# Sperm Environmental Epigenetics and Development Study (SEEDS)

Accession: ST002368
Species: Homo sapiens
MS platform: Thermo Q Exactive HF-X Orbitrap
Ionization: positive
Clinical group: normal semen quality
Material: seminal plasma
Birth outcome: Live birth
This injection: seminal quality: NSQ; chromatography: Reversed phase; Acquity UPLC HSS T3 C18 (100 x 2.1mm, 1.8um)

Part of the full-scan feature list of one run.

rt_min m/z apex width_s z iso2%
13.07 251.1616 3.2e6 5 - -
13.07 243.1954 2.4e6 4 - -
13.07 103.9781 1.8e6 157 - -
13.07 225.1463 1.3e6 7 - -
13.10 275.1616 1.3e7 6 1 -
13.10 111.1169 6.0e6 7 - -
13.10 199.1693 5.5e6 6 - -
13.10 253.1797 4.8e6 4 - -
13.10 197.1172 2.8e6 6 - -
13.10 217.1798 1.7e6 10 - -
13.12 333.2421 2.0e7 6 1 -
13.12 273.2211 1.7e7 7 1 -
13.12 375.1840 1.1e7 6 - -
13.12 403.2453 8.3e6 8 - -
13.12 381.2012 6.5e6 6 1 -
13.12 327.2316 3.9e6 11 - -
13.12 91.0543 2.5e6 7 - -
13.12 173.1325 2.3e6 4 - -
13.12 131.0856 2.2e6 7 - -
13.12 129.0699 1.3e6 7 - -
13.12 191.1430 1.3e6 13 - -
13.12 393.1566 1.1e6 6 - -
13.12 145.1012 1.0e6 21 - -
13.14 291.2316 2.8e7 4 1 -
13.14 351.2527 1.6e7 5 1 -
13.14 407.2103 1.5e7 7 1 -
13.14 299.2004 9.7e6 10 - -
13.14 283.2054 8.3e6 7 - -
13.14 273.1095 8.2e6 5 - -
13.14 425.1830 7.0e6 5 - -
13.14 423.1829 6.9e6 4 - -
13.14 422.1748 6.0e6 5 - -
13.14 159.1169 5.8e6 5 - -
13.14 89.8031 5.2e6 7 - -
13.14 205.1223 4.6e6 5 - -
13.14 89.8040 3.6e6 7 - -
13.14 149.0233 3.5e6 7 - -
13.14 203.1430 3.3e6 5 - -
13.14 427.1785 2.8e6 5 - -
13.14 454.2012 2.3e6 5 - -
